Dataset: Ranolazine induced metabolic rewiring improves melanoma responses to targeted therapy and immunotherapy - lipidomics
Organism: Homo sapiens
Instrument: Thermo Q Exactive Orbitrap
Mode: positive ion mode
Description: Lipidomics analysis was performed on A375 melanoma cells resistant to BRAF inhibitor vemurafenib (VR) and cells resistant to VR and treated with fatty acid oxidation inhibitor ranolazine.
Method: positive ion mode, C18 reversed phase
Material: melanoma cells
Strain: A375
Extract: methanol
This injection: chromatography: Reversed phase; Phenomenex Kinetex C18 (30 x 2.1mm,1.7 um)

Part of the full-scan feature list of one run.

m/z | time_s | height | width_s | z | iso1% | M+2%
340.3576 | 155 | 2.1e5 | 4 | - | - | -
461.2863 | 155 | 1.6e5 | 51 | - | - | -
517.3137 | 155 | 1.0e5 | 49 | - | - | -
405.2595 | 155 | 9.6e4 | 69 | - | - | -
623.5723 | 155 | 9.5e4 | 13 | - | - | -
373.2335 | 155 | 7.8e4 | 39 | - | - | -
591.3506 | 155 | 7.3e4 | 46 | - | - | -
501.3181 | 155 | 7.2e4 | 52 | - | - | -
359.2181 | 155 | 6.9e4 | 23 | - | - | -
459.3059 | 155 | 6.7e4 | 23 | - | - | -
419.2754 | 155 | 6.3e4 | 49 | - | - | -
366.3731 | 155 | 6.1e4 | 6 | - | - | -
477.4672 | 155 | 5.8e4 | 5 | - | - | -
135.0839 | 155 | 5.1e4 | 9 | - | - | -
723.4872 | 157 | 3.6e5 | 5 | 1 | 50 | -
630.5543 | 157 | 1.7e5 | 6 | - | - | -
479.4826 | 157 | 1.2e5 | 11 | - | - | -
719.5696 | 157 | 1.0e5 | 5 | - | - | -
813.5935 | 157 | 1.0e5 | 11 | - | - | -
533.3086 | 157 | 8.3e4 | 48 | - | - | -
431.2755 | 157 | 8.1e4 | 52 | - | - | -
641.5509 | 157 | 7.8e4 | 8 | - | - | -
415.2442 | 157 | 7.7e4 | 53 | - | - | -
918.6052 | 157 | 7.6e4 | 8 | - | - | -
573.3391 | 157 | 6.5e4 | 23 | - | - | -
589.3700 | 157 | 5.9e4 | 46 | - | - | -
225.1123 | 157 | 5.2e4 | 10 | - | - | -
404.2645 | 157 | 4.4e4 | 17 | - | - | -
715.5743 | 158 | 3.5e5 | 4 | - | - | -
505.4003 | 158 | 2.6e5 | 9 | - | - | -
847.6536 | 158 | 2.5e5 | 9 | 1 | 55 | -
1261.8139 | 158 | 9.9e4 | 6 | - | - | -
503.3334 | 158 | 6.7e4 | 49 | - | - | -
580.5371 | 158 | 6.5e4 | 5 | - | - | -
873.6683 | 159 | 3.6e5 | 5 | 1 | 54 | -
888.6219 | 159 | 3.3e5 | 6 | 1 | 56 | -
655.5649 | 159 | 3.2e5 | 6 | - | - | -
932.6207 | 159 | 3.1e5 | 5 | - | - | -
750.5691 | 159 | 2.5e5 | 6 | - | - | -
897.6700 | 159 | 2.5e5 | 5 | - | - | -
640.1954 | 159 | 1.7e5 | 5 | - | - | -
911.6856 | 159 | 1.6e5 | 10 | 1 | 54 | -
915.5933 | 159 | 1.3e5 | 8 | - | - | -
707.4558 | 159 | 1.1e5 | 6 | - | - | -
665.6198 | 159 | 1.1e5 | 6 | - | - | -
688.5266 | 159 | 9.4e4 | 9 | - | - | -
737.5008 | 160 | 3.4e5 | 8 | - | - | -
861.6670 | 160 | 2.8e5 | 10 | - | - | -
826.6059 | 160 | 2.0e5 | 8 | - | - | -
887.6841 | 160 | 1.7e5 | 10 | - | - | -
714.5061 | 162 | 2.9e5 | 9 | 1 | 38 | -
1466.9070 | 162 | 2.5e5 | 5 | 1 | 90 | -
914.6365 | 162 | 2.1e5 | 5 | - | - | -
1483.9337 | 162 | 1.3e5 | 6 | - | - | -
1476.0949 | 163 | 3.5e5 | 15 | 1 | 86 | -
828.5493 | 163 | 2.8e5 | 8 | 1 | 64 | -
736.5628 | 163 | 2.7e5 | 6 | - | - | -
923.6839 | 163 | 2.5e5 | 8 | 1 | 44 | -
1450.0816 | 163 | 2.5e5 | 5 | 1 | 92 | -
678.5404 | 163 | 2.4e5 | 4 | - | - | -
835.6525 | 163 | 2.2e5 | 13 | 1 | 44 | -
679.4490 | 163 | 2.1e5 | 4 | - | - | -
1486.0799 | 163 | 1.8e5 | 5 | - | - | -
1435.1183 | 163 | 1.4e5 | 5 | - | - | -
937.6984 | 163 | 1.2e5 | 9 | - | - | -
165.0912 | 163 | 9.2e4 | 71 | - | - | -
325.2009 | 163 | 8.8e4 | 56 | - | - | -
213.1487 | 163 | 8.6e4 | 105 | - | - | -
241.1435 | 163 | 6.9e4 | 57 | - | - | -
913.6994 | 164 | 3.1e5 | 8 | 1 | 64 | -
369.3511 | 164 | 2.9e5 | 9 | - | - | -
462.1463 | 164 | 2.4e5 | 10 | - | - | -
445.1197 | 164 | 2.4e5 | 11 | - | - | -
418.2593 | 164 | 1.4e5 | 57 | - | - | -
649.4006 | 164 | 1.3e5 | 14 | - | - | -
862.6705 | 164 | 1.3e5 | 9 | - | - | -
253.1801 | 164 | 6.7e4 | 73 | - | - | -
701.5780 | 165 | 3.7e5 | 4 | - | - | -
1052.7072 | 165 | 2.4e5 | 5 | - | - | -
916.6494 | 165 | 1.9e5 | 8 | - | - | -
376.2327 | 165 | 7.4e4 | 53 | - | - | -
624.2357 | 165 | 6.1e4 | 9 | - | - | -
844.6056 | 167 | 3.2e5 | 5 | - | - | -
915.7130 | 167 | 2.9e5 | 7 | 1 | 55 | -
939.7144 | 167 | 2.8e5 | 5 | 1 | 57 | -
710.5114 | 167 | 2.5e5 | 10 | - | - | -
575.5025 | 167 | 1.6e5 | 6 | - | - | -
1474.0753 | 167 | 1.6e5 | 9 | 1 | 76 | -
1498.0813 | 167 | 1.0e5 | 11 | - | - | -
177.1275 | 167 | 7.6e4 | 62 | - | - | -
854.6367 | 168 | 3.3e5 | 5 | 1 | 32 | -
1468.9229 | 168 | 2.8e5 | 4 | 1 | 54 | -
625.5182 | 168 | 2.4e5 | 9 | - | - | -
846.6005 | 168 | 2.2e5 | 5 | - | - | -
1441.0976 | 168 | 1.7e5 | 8 | - | - | -
314.2768 | 168 | 8.1e4 | 6 | - | - | -
865.6973 | 169 | 3.6e5 | 5 | 1 | 69 | -
736.5291 | 169 | 3.1e5 | 5 | 1 | 37 | -
1267.8512 | 169 | 1.7e5 | 6 | - | - | -
880.6512 | 169 | 1.7e5 | 5 | - | - | -
